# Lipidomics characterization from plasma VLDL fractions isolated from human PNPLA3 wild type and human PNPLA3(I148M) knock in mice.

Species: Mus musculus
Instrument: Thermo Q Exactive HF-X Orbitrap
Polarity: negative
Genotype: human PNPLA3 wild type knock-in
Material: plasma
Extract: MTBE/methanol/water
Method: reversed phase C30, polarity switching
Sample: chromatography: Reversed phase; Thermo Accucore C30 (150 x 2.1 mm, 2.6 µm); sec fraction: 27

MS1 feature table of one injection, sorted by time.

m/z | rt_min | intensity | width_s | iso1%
494.8533 | 15.75 | 8.5e4 | 11 | -
486.9522 | 15.75 | 8.0e4 | 24 | -
584.8414 | 15.75 | 7.9e4 | 12 | -
239.9028 | 15.75 | 7.7e4 | 17 | -
278.1111 | 15.75 | 7.6e4 | 8 | -
652.8292 | 15.76 | 1.1e5 | 167 | -
658.8203 | 15.76 | 8.7e4 | 32 | -
616.8709 | 15.76 | 8.5e4 | 25 | -
353.9550 | 15.76 | 8.0e4 | 16 | -
294.1794 | 15.76 | 7.9e4 | 15 | -
778.5771 | 15.78 | 2.4e5 | 8 | 66
249.9638 | 15.78 | 1.5e5 | 5 | -
656.8232 | 15.78 | 1.4e5 | 45 | -
871.6237 | 15.78 | 9.4e4 | 13 | -
466.9448 | 15.78 | 8.6e4 | 40 | -
915.6209 | 15.78 | 8.2e4 | 9 | -
583.5304 | 15.78 | 7.6e4 | 18 | -
497.4590 | 15.78 | 7.6e4 | 9 | -
588.8364 | 15.78 | 7.5e4 | 12 | -
805.5822 | 15.78 | 7.4e4 | 9 | -
923.6494 | 15.79 | 2.5e5 | 11 | 66
301.1152 | 15.79 | 9.4e4 | 22 | -
822.5805 | 15.79 | 8.0e4 | 7 | -
231.0483 | 15.79 | 7.6e4 | 11 | -
468.4513 | 15.79 | 7.4e4 | 19 | -
224.9777 | 15.81 | 1.3e5 | 30 | -
795.6392 | 15.81 | 1.3e5 | 7 | -
968.5838 | 15.81 | 1.3e5 | 11 | -
902.6032 | 15.81 | 9.7e4 | 8 | -
522.9101 | 15.81 | 8.4e4 | 23 | -
870.6252 | 15.81 | 8.4e4 | 11 | -
484.4468 | 15.81 | 7.4e4 | 11 | -
456.8983 | 15.82 | 9.1e4 | 26 | -
327.0928 | 15.82 | 8.1e4 | 15 | -
314.1090 | 15.82 | 7.8e4 | 19 | -
485.1621 | 15.82 | 7.3e4 | 11 | -
390.8710 | 15.83 | 1.7e5 | 8 | -
562.8748 | 15.83 | 1.3e5 | 17 | -
709.6477 | 15.83 | 9.4e4 | 11 | -
230.0975 | 15.83 | 9.0e4 | 29 | -
991.6366 | 15.83 | 8.8e4 | 5 | -
209.1543 | 15.83 | 8.3e4 | 63 | -
844.9489 | 15.83 | 8.1e4 | 12 | -
250.9807 | 15.85 | 1.1e5 | 35 | -
342.0534 | 15.85 | 8.9e4 | 19 | -
508.8942 | 15.85 | 8.3e4 | 13 | -
690.9562 | 15.87 | 1.2e5 | 35 | -
427.9717 | 15.87 | 1.1e5 | 19 | -
556.8719 | 15.87 | 8.4e4 | 20 | -
249.9638 | 15.88 | 1.9e5 | 8 | -
826.6437 | 15.88 | 1.6e5 | 5 | -
772.9590 | 15.88 | 9.5e4 | 20 | -
455.4112 | 15.88 | 9.3e4 | 79 | -
247.7946 | 15.88 | 8.3e4 | 17 | -
458.8949 | 15.88 | 7.6e4 | 11 | -
248.8264 | 15.88 | 7.5e4 | 11 | -
396.8916 | 15.90 | 1.2e5 | 89 | -
248.8298 | 15.90 | 9.8e4 | 11 | -
248.9327 | 15.90 | 8.5e4 | 14 | -
248.9408 | 15.91 | 2.9e5 | 71 | -
413.0910 | 15.91 | 1.1e5 | 51 | -
514.8939 | 15.91 | 8.8e4 | 22 | -
528.4706 | 15.91 | 7.6e4 | 17 | -
492.8564 | 15.92 | 8.0e4 | 13 | -
311.0478 | 15.94 | 7.8e4 | 13 | -
249.1163 | 15.95 | 8.4e4 | 8 | -
860.6313 | 15.95 | 8.1e4 | 10 | -
400.1089 | 15.95 | 7.3e4 | 21 | -
313.0466 | 15.95 | 7.2e4 | 19 | -
285.9092 | 15.97 | 9.3e4 | 88 | -
576.8828 | 15.97 | 8.1e4 | 18 | -
776.5617 | 15.98 | 9.2e4 | 5 | -
744.5569 | 16.00 | 1.5e5 | 8 | 66
800.6274 | 16.01 | 1.7e5 | 5 | -
249.9637 | 16.03 | 1.6e5 | 9 | -
897.6338 | 16.04 | 1.0e5 | 10 | -
278.1111 | 16.04 | 7.6e4 | 12 | -
299.9192 | 16.06 | 1.8e5 | 6 | -
390.8710 | 16.06 | 1.4e5 | 4 | -
350.8679 | 16.06 | 1.4e5 | 4 | -
235.9192 | 16.06 | 8.3e4 | 28 | -
247.9836 | 16.06 | 7.4e4 | 5 | -
257.9396 | 16.07 | 3.0e5 | 24 | -
560.8765 | 16.07 | 2.7e5 | 5 | -
804.5774 | 16.07 | 2.5e5 | 4 | -
854.5936 | 16.07 | 2.3e5 | 4 | -
826.5628 | 16.07 | 1.8e5 | 6 | -
236.9296 | 16.07 | 1.5e5 | 8 | -
232.9320 | 16.07 | 1.2e5 | 21 | -
225.8970 | 16.07 | 1.1e5 | 9 | -
562.8744 | 16.07 | 1.1e5 | 7 | -
634.8814 | 16.07 | 1.0e5 | 42 | -
239.9028 | 16.07 | 9.5e4 | 4 | -
329.1586 | 16.07 | 8.9e4 | 21 | -
1029.8731 | 16.07 | 8.2e4 | 13 | -
224.9761 | 16.09 | 1.3e5 | 18 | -
337.9065 | 16.10 | 2.1e5 | 81 | -
852.6582 | 16.10 | 1.6e5 | 6 | -
250.1604 | 16.11 | 9.7e4 | 102 | -
677.5459 | 16.11 | 9.0e4 | 8 | -
248.8298 | 16.13 | 9.7e4 | 12 | -
790.5767 | 16.13 | 8.9e4 | 5 | -
609.5584 | 16.14 | 1.1e5 | 10 | -
296.9820 | 16.16 | 2.3e5 | 134 | -
249.1184 | 16.17 | 8.9e4 | 20 | -
701.5853 | 16.17 | 8.7e4 | 56 | -
230.0975 | 16.17 | 8.1e4 | 16 | -
482.9577 | 16.19 | 1.0e5 | 15 | -
339.9046 | 16.19 | 1.0e5 | 29 | -
642.8079 | 16.19 | 1.0e5 | 25 | -
249.2140 | 16.19 | 9.9e4 | 10 | -
245.9890 | 16.19 | 8.5e4 | 6 | -
840.9466 | 16.19 | 8.4e4 | 42 | -
231.0481 | 16.19 | 8.0e4 | 5 | -
247.7948 | 16.20 | 7.4e4 | 17 | -
248.8268 | 16.22 | 9.4e4 | 13 | -
399.9601 | 16.23 | 7.4e4 | 15 | -
756.9457 | 16.23 | 7.3e4 | 11 | -
754.5772 | 16.29 | 1.3e5 | 4 | -
888.6791 | 16.29 | 1.2e5 | 5 | 64
731.6230 | 16.29 | 8.5e4 | 119 | -
259.9360 | 16.31 | 8.9e4 | 10 | -
278.1110 | 16.31 | 7.5e4 | 10 | -
352.8542 | 16.32 | 1.6e5 | 8 | -
911.6492 | 16.32 | 9.9e4 | 7 | -
350.8679 | 16.32 | 9.0e4 | 8 | -
562.8741 | 16.32 | 7.4e4 | 14 | -
248.9495 | 16.35 | 2.4e5 | 55 | -
778.5771 | 16.37 | 1.6e5 | 11 | 76
384.9486 | 16.37 | 9.4e4 | 61 | -
583.5305 | 16.37 | 8.2e4 | 18 | -
890.6296 | 16.38 | 8.0e4 | 7 | -
301.1154 | 16.38 | 7.2e4 | 9 | -
828.5927 | 16.40 | 2.1e5 | 6 | 74
690.9554 | 16.41 | 7.4e4 | 5 | -
375.1644 | 16.42 | 8.0e4 | 12 | -
766.5767 | 16.46 | 1.1e5 | 4 | -
249.9639 | 16.47 | 2.0e5 | 28 | -
386.1302 | 16.47 | 9.4e4 | 14 | -
862.6633 | 16.47 | 9.2e4 | 5 | -
719.5872 | 16.47 | 7.8e4 | 19 | -
313.0466 | 16.47 | 7.7e4 | 12 | -
247.7948 | 16.49 | 7.7e4 | 17 | -
446.9066 | 16.55 | 1.7e5 | 43 | -
353.9549 | 16.55 | 1.0e5 | 53 | -
846.6243 | 16.56 | 1.8e5 | 16 | 43
225.8971 | 16.56 | 8.9e4 | 6 | -
247.9835 | 16.56 | 8.5e4 | 6 | -
872.6842 | 16.56 | 8.5e4 | 4 | -
294.1793 | 16.56 | 7.7e4 | 6 | -
317.9656 | 16.56 | 7.3e4 | 13 | -
884.6400 | 16.56 | 7.1e4 | 9 | -
709.6477 | 16.59 | 1.1e5 | 66 | -
893.6478 | 16.59 | 9.4e4 | 11 | -
386.1301 | 16.59 | 8.5e4 | 8 | -
208.0726 | 16.59 | 7.8e4 | 15 | -
325.1846 | 16.61 | 9.4e4 | 31 | -
235.9192 | 16.61 | 7.8e4 | 18 | -
224.9728 | 16.65 | 1.4e5 | 15 | -
892.6450 | 16.65 | 1.3e5 | 15 | -
280.0900 | 16.65 | 1.0e5 | 100 | -
278.1109 | 16.65 | 9.0e4 | 5 | -
262.9896 | 16.65 | 7.7e4 | 14 | -
231.0484 | 16.67 | 9.3e4 | 35 | -
249.0062 | 16.68 | 2.8e5 | 51 | -
403.0931 | 16.68 | 1.7e5 | 9 | -
224.9752 | 16.68 | 1.2e5 | 10 | -
266.9103 | 16.68 | 7.7e4 | 8 | -
427.1563 | 16.68 | 7.6e4 | 7 | -
248.8265 | 16.71 | 8.0e4 | 21 | -
248.9369 | 16.73 | 1.2e5 | 9 | -
756.9459 | 16.73 | 9.8e4 | 25 | -
552.9428 | 16.73 | 8.6e4 | 14 | -
304.9145 | 16.74 | 1.2e5 | 12 | -
846.6688 | 16.74 | 8.7e4 | 6 | -
728.5612 | 16.76 | 1.3e5 | 9 | -
325.1846 | 16.76 | 9.2e4 | 13 | -
920.9510 | 16.76 | 7.7e4 | 8 | -
212.9106 | 16.77 | 2.5e5 | 4 | -
514.8940 | 16.77 | 1.2e5 | 39 | -
792.6144 | 16.77 | 7.3e4 | 8 | -
818.6292 | 16.79 | 1.0e5 | 16 | -
872.5809 | 16.79 | 8.8e4 | 6 | -
247.7942 | 16.79 | 8.1e4 | 16 | -
249.9639 | 16.80 | 2.0e5 | 23 | -
259.9360 | 16.80 | 9.6e4 | 30 | -
638.8138 | 16.80 | 7.4e4 | 25 | -
551.5416 | 16.80 | 7.2e4 | 18 | -
278.1110 | 16.82 | 9.4e4 | 5 | -
227.0282 | 16.82 | 8.7e4 | 15 | -
288.9364 | 16.85 | 7.8e4 | 15 | -
560.8767 | 16.87 | 1.2e5 | 32 | -
249.1162 | 16.87 | 8.1e4 | 13 | -
819.6350 | 16.87 | 7.9e4 | 5 | -
346.9974 | 16.88 | 9.0e4 | 9 | -
301.5264 | 16.88 | 7.2e4 | 47 | -
248.7297 | 16.90 | 1.5e5 | 28 | -
224.9727 | 16.90 | 1.5e5 | 12 | -
386.1302 | 16.90 | 1.4e5 | 14 | -
704.5614 | 16.90 | 1.1e5 | 6 | -
